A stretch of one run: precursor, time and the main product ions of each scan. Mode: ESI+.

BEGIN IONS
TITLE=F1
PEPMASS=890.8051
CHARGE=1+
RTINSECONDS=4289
873.836 22
617.587 37
605.578 15
603.595 23
591.574 100
589.553 11
577.565 57
563.551 10
END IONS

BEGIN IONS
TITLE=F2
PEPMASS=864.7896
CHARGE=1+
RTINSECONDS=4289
619.555 4
605.542 10
593.535 3
591.525 100
579.525 12
577.510 54
565.510 61
563.494 22
551.494 27
537.479 5
279.263 4
265.248 11
253.250 3
247.238 4
239.233 10
151.145 4
149.130 4
137.130 7
135.115 6
123.115 12
121.099 6
111.115 6
109.100 18
97.100 11
95.084 25
END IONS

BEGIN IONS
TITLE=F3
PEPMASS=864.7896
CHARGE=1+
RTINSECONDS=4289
847.826 14
846.718 3
805.752 6
619.584 5
605.652 11
591.555 100
579.621 9
577.538 59
565.575 69
563.539 17
551.524 24
537.526 6
END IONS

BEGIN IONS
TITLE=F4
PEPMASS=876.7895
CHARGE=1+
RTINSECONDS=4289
817.586 3
605.539 13
603.525 52
579.525 22
577.510 100
575.494 21
551.493 10
549.477 4
341.300 3
339.283 9
313.269 12
265.248 18
247.239 6
239.233 7
184.070 27
151.146 3
149.130 5
146.980 3
137.130 4
135.115 9
123.115 10
121.100 10
111.115 4
109.100 15
97.100 11
95.084 21
END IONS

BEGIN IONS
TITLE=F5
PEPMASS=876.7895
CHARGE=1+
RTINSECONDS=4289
859.615 16
858.745 8
839.385 4
818.287 5
817.616 100
764.828 4
693.712 4
625.625 4
620.666 3
605.901 8
603.700 41
579.664 16
577.582 60
575.633 11
574.218 4
551.533 13
547.543 4
538.904 5
END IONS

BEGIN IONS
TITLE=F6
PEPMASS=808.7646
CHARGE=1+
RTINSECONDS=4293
793.224 8
791.897 4
790.484 6
778.397 6
777.600 6
765.739 8
764.821 7
750.641 7
749.660 100
749.026 26
723.508 3
718.461 7
716.555 8
714.120 4
713.476 9
685.950 4
676.474 6
661.588 8
637.558 5
633.964 8
626.885 3
625.543 34
623.684 4
621.763 5
549.618 8
525.003 9
514.464 4
381.444 4
348.363 3
340.118 4
283.190 4
184.072 11
END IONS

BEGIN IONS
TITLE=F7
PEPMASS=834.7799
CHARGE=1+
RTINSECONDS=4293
611.434 5
566.429 5
558.785 8
431.114 7
343.171 8
333.146 6
223.920 5
186.074 17
185.074 37
184.070 100
145.953 7
137.079 6
110.900 7
END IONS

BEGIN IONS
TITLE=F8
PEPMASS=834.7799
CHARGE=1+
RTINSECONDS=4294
828.040 39
821.291 30
819.092 26
817.874 19
816.666 100
800.031 19
797.875 11
791.786 80
776.631 51
775.603 47
760.528 22
750.716 15
747.152 22
736.543 34
722.344 15
710.822 22
706.695 13
688.639 24
635.569 36
625.280 16
624.370 62
610.714 34
601.704 23
600.427 21
596.411 26
591.679 29
583.360 29
581.797 45
577.705 20
549.353 15
532.098 14
457.335 17
411.402 12
399.173 17
313.676 9
186.071 18
END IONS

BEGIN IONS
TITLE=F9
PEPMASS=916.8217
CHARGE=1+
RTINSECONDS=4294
645.570 3
643.556 4
631.556 11
617.541 100
603.525 47
589.510 16
577.508 4
339.284 5
279.264 8
265.249 19
247.238 6
184.070 6
163.146 3
151.145 3
149.130 7
135.115 13
123.115 7
121.099 12
111.115 6
109.100 14
97.100 10
95.084 18
93.069 3
END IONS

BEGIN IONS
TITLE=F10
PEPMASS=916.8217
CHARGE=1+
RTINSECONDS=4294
899.909 34
881.807 4
643.648 4
634.591 9
633.592 9
631.619 13
617.602 100
603.585 54
589.538 13
585.615 6
577.575 4
563.611 3
END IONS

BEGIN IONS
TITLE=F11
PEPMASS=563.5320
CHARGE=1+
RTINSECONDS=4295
546.372 10
545.474 35
544.801 6
531.412 5
505.683 9
503.337 9
478.430 4
323.307 28
321.301 6
308.063 11
307.237 100
297.309 13
295.087 5
289.343 56
281.239 38
265.313 15
263.265 14
239.281 8
237.271 9
233.295 5
223.155 7
219.158 12
209.259 4
205.160 5
193.183 4
191.240 5
179.163 5
177.195 8
169.107 7
165.206 10
163.189 11
149.177 14
141.157 15
125.155 5
123.142 6
121.144 7
END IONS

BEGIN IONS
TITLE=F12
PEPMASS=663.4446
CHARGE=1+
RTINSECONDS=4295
607.436 100
551.435 13
END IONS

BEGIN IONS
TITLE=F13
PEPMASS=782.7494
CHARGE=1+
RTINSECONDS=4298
765.676 7
764.593 12
739.675 4
723.606 100
599.641 11
END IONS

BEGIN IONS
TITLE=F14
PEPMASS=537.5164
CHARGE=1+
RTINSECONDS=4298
537.518 100
416.029 15
415.037 7
348.331 6
300.059 23
299.300 21
299.057 11
297.275 27
284.958 9
283.270 6
282.275 40
282.048 16
281.291 9
281.050 13
257.243 9
239.233 36
236.872 6
232.114 6
149.043 12
137.131 10
127.147 7
123.115 21
113.132 13
111.115 19
110.983 5
109.100 43
99.115 13
97.100 41
97.057 6
95.084 57
END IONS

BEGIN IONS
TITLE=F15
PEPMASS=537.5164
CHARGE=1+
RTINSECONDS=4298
521.139 5
520.230 51
519.589 26
504.145 28
479.327 4
477.353 4
399.462 5
309.337 10
308.368 3
299.270 11
297.336 14
282.172 9
281.278 100
263.297 15
239.272 4
225.225 23
207.131 4
183.117 6
155.122 9
141.148 11
127.115 7
123.151 5
113.111 4
END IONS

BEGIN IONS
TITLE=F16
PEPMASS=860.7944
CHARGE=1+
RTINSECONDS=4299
186.075 12
185.074 14
184.070 100
124.998 5
END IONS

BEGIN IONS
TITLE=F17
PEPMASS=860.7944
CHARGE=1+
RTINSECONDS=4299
843.481 62
842.263 52
839.153 33
828.305 32
826.219 100
819.005 23
814.899 39
801.993 34
788.711 63
773.525 75
763.698 44
762.541 51
758.813 17
741.617 18
737.760 28
736.634 54
695.855 15
649.541 28
638.648 23
632.625 15
608.501 74
603.696 52
597.853 14
593.674 37
583.541 32
578.868 20
576.905 81
537.763 22
504.190 18
478.430 39
399.257 14
389.029 34
356.262 44
353.195 13
241.916 16
184.105 18
END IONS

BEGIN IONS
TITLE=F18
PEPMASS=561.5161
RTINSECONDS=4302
561.517 11
237.218 3
219.208 4
151.146 3
149.130 5
137.131 6
135.115 7
125.131 7
123.115 12
121.100 8
111.115 48
109.100 22
97.100 100
95.084 31
93.069 5
END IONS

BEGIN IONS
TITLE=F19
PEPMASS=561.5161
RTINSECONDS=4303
543.480 35
525.427 5
518.468 4
513.529 6
503.555 6
501.404 9
405.413 6
321.352 9
319.370 7
307.342 100
305.336 9
290.332 5
289.338 74
281.334 20
265.095 6
263.163 9
247.243 5
245.134 7
237.289 18
223.250 5
219.222 13
217.166 8
209.146 9
205.147 12
193.238 7
177.155 9
165.199 8
163.084 20
155.165 5
151.087 13
149.125 8
141.017 6
137.114 7
135.067 29
123.108 11
121.082 12
END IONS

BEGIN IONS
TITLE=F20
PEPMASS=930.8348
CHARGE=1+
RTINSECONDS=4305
914.900 38
632.617 100
631.617 49
604.591 65
603.583 35
END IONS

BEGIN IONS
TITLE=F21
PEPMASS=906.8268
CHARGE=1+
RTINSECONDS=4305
633.563 23
632.560 17
631.556 3
607.547 50
606.544 45
605.535 25
604.529 12
603.524 3
579.516 24
578.513 27
577.510 9
294.283 4
293.279 4
266.252 8
265.249 9
239.233 3
184.070 100
149.130 4
135.115 6
123.115 6
121.099 5
111.115 5
110.103 4
109.100 12
97.100 10
96.088 4
95.084 17
END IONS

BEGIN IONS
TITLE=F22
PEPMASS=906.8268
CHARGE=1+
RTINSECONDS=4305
889.863 41
889.157 5
633.622 35
632.630 31
631.601 7
608.197 3
607.595 100
606.655 88
605.664 56
604.604 29
603.603 6
579.583 51
578.583 50
577.614 18
END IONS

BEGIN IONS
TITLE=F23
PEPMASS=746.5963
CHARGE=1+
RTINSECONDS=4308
729.737 11
728.860 6
605.544 17
547.385 4
183.972 100
END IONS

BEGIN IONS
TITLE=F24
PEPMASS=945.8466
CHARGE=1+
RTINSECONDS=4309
929.092 39
928.127 100
927.063 11
924.129 19
911.229 8
909.997 14
909.138 15
907.221 11
904.580 13
902.229 21
889.872 8
885.929 25
883.487 9
873.949 8
844.699 11
843.697 11
841.974 17
814.847 8
813.529 9
783.670 12
739.726 15
705.741 13
693.586 10
675.621 9
664.014 24
662.507 24
661.665 43
660.897 28
633.513 12
621.940 9
615.991 10
600.503 11
577.735 9
506.898 12
478.448 18
268.205 14
END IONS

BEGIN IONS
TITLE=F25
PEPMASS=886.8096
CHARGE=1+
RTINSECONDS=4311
886.805 100
872.785 3
871.303 6
869.965 11
869.258 8
868.504 12
852.818 2
851.775 2
843.704 3
842.105 2
829.248 3
826.917 4
781.671 3
733.384 2
727.772 2
701.361 2
692.457 3
676.366 2
631.648 2
630.652 2
629.674 13
628.681 11
627.556 6
606.819 4
604.520 5
603.633 7
602.623 9
601.667 14
600.602 5
581.733 2
580.688 3
575.707 2
574.844 5
422.478 2
408.030 4
184.087 2
END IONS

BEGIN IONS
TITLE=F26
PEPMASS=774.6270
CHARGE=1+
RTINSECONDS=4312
763.851 15
761.298 8
758.760 9
757.726 5
756.803 100
744.177 9
738.967 24
731.421 3
724.931 3
717.036 5
700.801 9
615.455 5
606.592 5
572.849 6
548.650 5
546.656 5
532.123 5
518.519 3
462.183 10
348.956 7
184.095 77
END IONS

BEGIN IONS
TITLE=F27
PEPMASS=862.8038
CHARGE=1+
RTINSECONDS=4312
733.578 6
695.378 7
467.185 7
456.873 6
207.996 7
188.178 7
185.074 9
184.070 100
151.127 6
111.116 7
109.100 12
95.084 16
END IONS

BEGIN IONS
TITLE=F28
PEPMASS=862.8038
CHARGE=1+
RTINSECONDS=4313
848.147 44
845.119 33
840.442 16
837.123 27
834.566 28
833.761 27
831.011 15
823.213 36
804.830 7
799.336 14
750.397 31
744.235 7
740.216 18
738.735 76
694.712 32
655.602 10
637.028 7
607.944 8
606.693 12
605.714 15
595.821 9
584.862 21
580.647 47
579.526 26
578.802 100
577.711 78
514.076 15
504.417 29
344.125 10
236.893 14
228.749 16
END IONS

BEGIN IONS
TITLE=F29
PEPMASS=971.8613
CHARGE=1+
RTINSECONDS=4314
960.800 11
954.885 80
953.799 100
952.855 25
939.353 11
925.703 32
911.863 50
902.083 15
898.175 10
886.986 10
884.892 12
871.218 20
855.802 12
734.099 14
715.786 20
714.576 18
688.400 28
687.510 11
686.659 28
683.379 13
659.668 22
657.616 11
631.756 53
627.114 10
603.602 16
602.730 24
574.619 15
493.704 11
449.509 18
420.486 16
366.894 11
364.364 12
353.097 10
325.293 16
309.170 10
308.358 20
END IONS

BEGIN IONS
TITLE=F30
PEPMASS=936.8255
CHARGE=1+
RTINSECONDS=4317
919.985 7
919.207 7
917.892 4
877.701 3
708.716 3
682.656 6
681.730 8
680.751 8
679.674 7
658.558 5
656.645 5
655.720 13
654.609 78
653.643 100
652.682 14
651.620 15
632.744 6
631.737 12
629.583 3
628.691 14
627.629 15
626.618 43
625.593 77
624.756 7
603.649 8
600.583 4
599.591 12
598.602 5
597.778 3
END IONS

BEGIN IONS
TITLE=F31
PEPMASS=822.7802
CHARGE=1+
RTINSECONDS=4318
814.459 47
805.422 16
804.096 65
795.421 27
789.916 57
789.097 20
785.901 7
767.087 26
763.151 100
758.797 7
749.383 9
724.589 32
712.742 15
697.483 5
667.206 10
628.870 9
576.209 32
565.969 10
549.332 12
530.623 18
509.391 4
485.478 4
427.712 5
197.226 6
END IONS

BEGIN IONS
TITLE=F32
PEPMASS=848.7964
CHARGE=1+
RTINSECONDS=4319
819.478 6
672.929 11
588.995 5
577.509 7
575.497 8
439.783 6
398.989 18
392.804 6
331.957 6
266.985 6
227.934 5
185.074 15
184.070 100
154.074 6
101.109 7
END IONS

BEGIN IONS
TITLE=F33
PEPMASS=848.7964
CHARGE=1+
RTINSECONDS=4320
836.244 19
831.346 16
820.219 35
818.713 8
816.849 22
814.019 29
812.457 49
810.661 22
802.798 47
791.811 12
790.476 15
789.658 100
788.516 13
777.860 7
665.508 15
652.550 13
637.319 14
620.659 20
618.183 10
597.343 71
594.400 30
591.339 20
578.559 23
525.603 25
522.101 12
479.536 17
477.290 48
464.431 38
461.385 6
458.521 27
268.265 35
END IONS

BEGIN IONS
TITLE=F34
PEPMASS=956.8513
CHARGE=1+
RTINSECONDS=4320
685.603 8
683.588 12
659.587 33
657.571 100
655.557 21
633.571 13
631.556 33
629.541 42
605.542 8
603.525 39
601.509 23
577.510 9
575.494 8
367.315 6
339.284 12
321.311 5
293.279 9
289.249 5
265.249 25
263.233 6
247.238 7
184.070 6
163.146 9
161.130 5
149.130 14
147.115 5
137.131 9
135.115 24
123.115 18
121.099 25
111.115 11
109.100 33
107.084 11
97.100 17
95.084 47
93.069 10
END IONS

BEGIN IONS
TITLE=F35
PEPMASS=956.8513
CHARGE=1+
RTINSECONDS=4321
939.835 100
921.908 11
685.652 8
683.728 8
659.646 19
658.918 3
657.612 77
655.672 22
633.717 8
631.676 31
629.647 33
605.573 7
603.556 29
601.559 16
577.626 6
575.579 7
574.511 5
573.544 3
END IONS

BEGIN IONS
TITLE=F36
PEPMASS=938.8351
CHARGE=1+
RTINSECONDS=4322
923.061 14
921.784 100
920.640 61
902.599 13
879.819 23
878.843 10
875.747 7
865.074 7
861.688 13
853.888 18
799.847 9
739.805 11
696.803 9
682.785 9
681.680 6
680.671 7
665.768 12
656.674 15
655.715 26
654.818 19
653.644 33
644.859 6
628.822 16
627.655 13
626.707 16
625.619 10
611.710 12
610.587 8
609.530 6
606.552 8
601.582 13
593.823 6
592.622 40
591.832 9
574.706 10
457.523 8
END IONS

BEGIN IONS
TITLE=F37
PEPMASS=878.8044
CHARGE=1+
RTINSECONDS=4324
819.612 18
695.621 8
673.639 11
607.556 3
605.542 33
579.526 32
577.510 33
551.496 3
265.249 5
239.233 5
184.071 100
146.980 17
137.130 3
124.998 3
123.115 5
121.099 5
111.115 4
109.100 7
97.100 7
95.084 10
END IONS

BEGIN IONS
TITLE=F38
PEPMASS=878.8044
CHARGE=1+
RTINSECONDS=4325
861.832 4
860.722 3
820.759 4
819.709 100
607.692 5
605.623 11
579.617 16
577.605 13
184.043 5
END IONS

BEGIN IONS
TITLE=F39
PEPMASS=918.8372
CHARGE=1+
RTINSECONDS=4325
647.586 4
645.572 49
636.531 3
633.573 9
631.557 18
619.556 100
617.541 39
605.542 61
603.526 12
591.525 53
577.510 25
563.493 8
549.480 4
339.285 4
307.296 4
293.279 9
279.264 9
267.263 4
265.249 20
247.238 6
239.232 6
184.070 9
163.146 4
151.146 4
149.130 8
137.131 8
135.115 15
123.115 12
121.099 13
111.115 12
109.100 26
107.084 4
97.100 19
95.084 32
END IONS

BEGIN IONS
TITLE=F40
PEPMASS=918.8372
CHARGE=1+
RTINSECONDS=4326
901.926 38
901.242 7
859.542 3
659.776 5
647.623 4
645.657 47
636.537 5
635.658 5
633.724 9
631.738 21
619.652 100
617.606 49
605.625 64
603.687 15
591.589 62
586.606 4
577.568 31
563.589 11
END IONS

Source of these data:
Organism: Homo sapiens
MS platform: LTQ Orbitrap Velos
Treatment: mock infection
Strain: Calu-3
Method: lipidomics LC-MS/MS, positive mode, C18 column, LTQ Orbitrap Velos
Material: cultured lung cells, lipid extract
Time: 0 h
Extract: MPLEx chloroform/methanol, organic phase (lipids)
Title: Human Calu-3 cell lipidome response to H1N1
